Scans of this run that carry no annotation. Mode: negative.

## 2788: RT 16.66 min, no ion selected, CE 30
Ion m/z                 relative abundance %
89.027                  8
92.928                  8
99.927                  41
100.934                 95
101.932                 15
102.933                 7
130.945                 100
131.948                 10
134.894                 15
200.861                 10
255.225                 21
279.233                 9
283.262                 36
284.270                 7
459.337                 7
759.614                 10
795.597                 7
797.600                 9

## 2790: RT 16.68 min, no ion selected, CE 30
Ion m/z                 relative abundance %
89.029                  9
92.933                  9
94.929                  11
99.926                  39
100.934                 100
101.933                 14
130.944                 94
131.944                 14
134.893                 12
200.855                 12
255.235                 22
279.230                 9
281.253                 11
283.266                 30
459.331                 8
759.593                 9
795.593                 10
796.604                 12

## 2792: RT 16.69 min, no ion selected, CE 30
Ion m/z                 relative abundance %
92.930                  11
99.926                  31
100.936                 100
101.935                 15
130.943                 92
131.946                 15
134.895                 10
200.852                 10
255.230                 13
279.232                 9
281.252                 10
283.266                 25
459.330                 13
716.539                 11
717.540                 8
759.612                 11
795.594                 13
797.595                 8

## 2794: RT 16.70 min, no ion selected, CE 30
Ion m/z                 relative abundance %
89.022                  16
92.926                  12
99.924                  48
100.935                 99
101.936                 10
130.943                 100
131.950                 10
134.891                 17
200.856                 13
255.231                 27
283.264                 33
459.325                 16
716.533                 19
760.617                 9
795.603                 16
796.578                 11
797.597                 10
819.585                 11

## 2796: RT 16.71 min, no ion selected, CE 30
Ion m/z                 relative abundance %
89.025                  12
99.924                  41
100.933                 100
101.932                 13
130.943                 93
131.947                 13
134.895                 13
200.863                 15
255.232                 25
279.232                 9
281.247                 11
283.256                 27
284.268                 10
459.325                 13
716.526                 13
717.541                 10
759.607                 12
795.592                 15

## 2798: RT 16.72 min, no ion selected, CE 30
Ion m/z                 relative abundance %
89.023                  10
92.930                  13
99.928                  44
100.934                 100
101.932                 21
130.944                 83
131.945                 17
134.893                 10
200.851                 11
255.237                 22
279.228                 11
281.252                 19
283.265                 35
284.272                 11
459.329                 13
716.519                 13
717.544                 9
795.583                 12

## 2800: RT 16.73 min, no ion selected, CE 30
Ion m/z                 relative abundance %
89.027                  9
92.928                  12
94.926                  11
99.927                  47
100.934                 100
101.934                 10
130.944                 93
131.943                 12
134.896                 16
200.856                 15
255.234                 19
281.244                 18
283.260                 30
459.323                 12
716.521                 21
717.564                 12
759.619                 12
795.594                 14

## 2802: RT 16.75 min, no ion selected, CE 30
Ion m/z                 relative abundance %
89.028                  13
92.929                  8
99.925                  40
100.933                 97
101.935                 11
130.943                 100
131.947                 14
134.895                 10
200.857                 10
255.231                 18
281.242                 17
283.264                 32
459.319                 11
716.513                 18
717.519                 8
759.617                 11
795.584                 10
797.584                 9

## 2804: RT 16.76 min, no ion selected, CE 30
Ion m/z                 relative abundance %
89.024                  9
94.926                  7
99.927                  33
100.933                 76
101.933                 9
130.943                 100
131.946                 9
200.857                 12
255.239                 18
279.226                 7
281.250                 11
283.264                 22
459.317                 7
716.526                 15
717.525                 8
759.626                 7
795.582                 12
796.572                 7

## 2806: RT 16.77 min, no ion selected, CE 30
Ion m/z                 relative abundance %
89.025                  9
92.931                  11
99.927                  31
100.933                 100
101.933                 19
130.943                 94
131.945                 16
134.897                 11
200.858                 11
255.231                 18
279.231                 10
281.251                 11
283.258                 31
459.336                 9
716.529                 20
795.592                 12
796.582                 12
797.582                 10

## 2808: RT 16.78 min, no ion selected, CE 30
Ion m/z                 relative abundance %
89.024                  8
92.929                  10
99.926                  40
100.933                 100
101.935                 20
130.943                 86
131.948                 12
134.892                 12
200.857                 12
255.231                 21
279.233                 11
281.251                 11
283.263                 28
716.525                 17
717.533                 10
795.590                 13
796.584                 10
819.588                 9

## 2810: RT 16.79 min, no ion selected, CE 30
Ion m/z                 relative abundance %
92.928                  9
99.927                  37
100.934                 70
101.934                 10
130.943                 100
131.949                 8
134.897                 7
200.857                 13
255.229                 21
281.249                 10
283.261                 26
716.524                 15
717.551                 9
759.620                 8
795.589                 9
796.604                 8
797.595                 8
819.597                 7

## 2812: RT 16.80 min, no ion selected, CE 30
Ion m/z                 relative abundance %
89.026                  14
99.926                  39
100.932                 97
101.933                 17
130.943                 100
131.945                 16
134.896                 12
200.852                 14
255.229                 20
279.232                 9
281.244                 12
283.265                 35
716.523                 22
759.616                 10
795.600                 16
796.585                 9
797.605                 9
819.566                 10

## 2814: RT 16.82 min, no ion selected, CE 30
Ion m/z                 relative abundance %
89.027                  9
99.926                  34
100.933                 89
101.932                 11
130.944                 100
131.943                 19
134.891                 8
200.857                 16
253.219                 8
255.234                 19
279.231                 14
281.245                 11
283.265                 29
716.525                 13
759.625                 8
795.587                 12
796.567                 9
820.577                 8

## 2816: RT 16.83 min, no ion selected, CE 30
Ion m/z                 relative abundance %
89.028                  10
92.931                  11
99.927                  45
100.934                 100
101.932                 10
130.944                 98
131.944                 15
200.858                 15
253.208                 10
255.230                 25
279.232                 10
281.248                 16
283.261                 33
716.524                 11
717.534                 9
759.622                 11
795.591                 10
797.586                 12

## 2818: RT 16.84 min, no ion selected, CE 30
Ion m/z                 relative abundance %
92.929                  11
99.925                  33
100.934                 100
101.936                 14
130.945                 82
131.945                 9
134.899                 8
200.864                 10
255.235                 14
281.247                 10
283.263                 24
284.261                 8
307.228                 10
660.472                 14
716.527                 10
795.579                 15
796.614                 7
797.593                 8

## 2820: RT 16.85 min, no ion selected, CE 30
Ion m/z                 relative abundance %
89.024                  11
92.930                  13
94.926                  8
98.938                  8
99.926                  47
100.933                 100
101.932                 17
130.945                 79
131.943                 10
134.895                 20
200.855                 13
253.215                 15
255.234                 19
283.261                 26
660.461                 13
716.508                 8
795.596                 16
796.593                 9

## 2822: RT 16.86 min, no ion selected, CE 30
Ion m/z                 relative abundance %
92.928                  17
94.926                  9
99.927                  46
100.934                 100
101.936                 13
130.943                 82
131.940                 10
134.892                 19
200.858                 12
253.213                 19
255.233                 26
283.266                 34
660.450                 21
716.513                 11
759.617                 10
795.591                 10
796.603                 12
797.589                 11

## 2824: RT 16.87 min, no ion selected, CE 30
Ion m/z                 relative abundance %
92.928                  13
94.928                  10
99.924                  30
100.933                 100
101.933                 12
130.944                 71
134.898                 17
200.853                 8
253.215                 10
255.232                 19
281.244                 10
283.270                 16
660.455                 21
716.518                 10
760.624                 9
795.587                 19
796.601                 11
797.559                 10

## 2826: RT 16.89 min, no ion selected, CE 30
Ion m/z                 relative abundance %
92.930                  20
94.927                  11
99.926                  39
100.933                 100
101.930                 11
130.942                 76
131.947                 10
134.893                 16
200.849                 8
253.223                 10
255.230                 20
281.249                 8
283.266                 23
660.441                 16
716.517                 13
759.604                 8
795.573                 17
796.577                 11

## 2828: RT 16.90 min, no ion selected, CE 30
Ion m/z                 relative abundance %
89.024                  10
92.928                  19
94.928                  11
99.925                  38
100.934                 100
101.932                 13
130.944                 73
131.945                 10
134.895                 23
200.856                 11
253.212                 13
255.233                 18
281.247                 10
283.260                 29
284.262                 13
660.455                 15
795.584                 14
796.577                 12

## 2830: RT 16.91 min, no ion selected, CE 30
Ion m/z                 relative abundance %
89.028                  10
92.931                  17
94.929                  12
99.927                  36
100.934                 100
101.933                 14
130.944                 73
131.947                 9
134.895                 21
200.097                 8
200.862                 12
253.219                 11
255.231                 17
283.268                 40
660.447                 13
744.557                 12
759.631                 9
795.583                 15

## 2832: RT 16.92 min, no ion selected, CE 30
Ion m/z                 relative abundance %
89.024                  9
92.928                  19
94.926                  11
98.940                  9
99.927                  37
100.933                 100
130.942                 68
131.943                 9
134.896                 22
200.860                 11
253.218                 9
255.229                 23
281.245                 9
283.263                 33
660.447                 11
795.593                 14
796.578                 9
797.585                 8

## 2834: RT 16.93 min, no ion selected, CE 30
Ion m/z                 relative abundance %
70.949                  8
89.027                  9
92.930                  24
94.927                  15
99.926                  29
100.934                 100
101.935                 12
130.942                 54
134.893                 13
200.858                 8
202.094                 7
255.235                 17
281.254                 8
283.270                 24
284.267                 7
688.482                 10
795.585                 12
797.609                 9

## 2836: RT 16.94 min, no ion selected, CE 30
Ion m/z                 relative abundance %
89.021                  12
92.928                  17
94.925                  15
99.926                  33
100.934                 100
101.934                 21
130.943                 75
131.946                 12
134.896                 15
200.091                 10
253.217                 13
255.230                 19
281.242                 9
283.262                 29
753.526                 9
759.606                 10
795.585                 15
797.576                 10

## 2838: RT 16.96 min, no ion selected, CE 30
Ion m/z                 relative abundance %
92.930                  25
94.925                  14
99.927                  36
100.934                 100
101.932                 12
130.946                 63
131.950                 9
134.894                 13
200.857                 9
253.219                 16
255.229                 20
281.253                 12
283.269                 25
686.488                 11
760.594                 10
795.589                 14
796.588                 10
797.596                 11

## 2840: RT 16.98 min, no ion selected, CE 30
Ion m/z                 relative abundance %
89.024                  9
92.930                  29
94.930                  14
99.926                  32
100.934                 100
101.935                 16
130.943                 76
134.895                 14
253.217                 28
255.235                 14
281.242                 9
283.266                 28
686.485                 32
687.468                 15
688.484                 13
742.529                 9
795.600                 18
797.603                 11

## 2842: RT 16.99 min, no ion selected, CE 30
Ion m/z                 relative abundance %
89.026                  7
92.927                  24
94.925                  15
99.926                  27
100.934                 100
101.932                 12
130.944                 47
134.893                 9
200.857                 10
253.222                 17
255.230                 18
268.811                 8
279.235                 10
281.248                 12
283.261                 22
686.473                 23
687.469                 8
795.602                 10

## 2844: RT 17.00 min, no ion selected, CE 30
Ion m/z                 relative abundance %
59.015                  46
92.930                  12
100.933                 11
102.958                 28
104.953                 10
112.985                 35
116.972                 11
127.001                 86
130.944                 24
141.016                 100
209.004                 11
253.216                 10
255.231                 14
262.974                 11
283.260                 17
291.010                 10
305.023                 12
686.460                 15

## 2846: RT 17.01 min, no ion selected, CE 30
Ion m/z                 relative abundance %
59.015                  16
112.985                 6
116.973                 7
127.000                 43
141.016                 100
142.019                 5
209.005                 8
223.020                 15
276.995                 6
291.008                 16
305.020                 21
358.996                 5
373.010                 10
387.027                 13
455.009                 6
469.024                 8
551.025                 4
686.482                 4

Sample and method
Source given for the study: Drosophila melanogaster
Acquired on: Waters Xevo QTofMS
Sample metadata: organism: Drosophila melanogaster; age: 7 days; sex: male
Project: Metabolomic analysis of lipt2 mutants in drosophila melanogaster
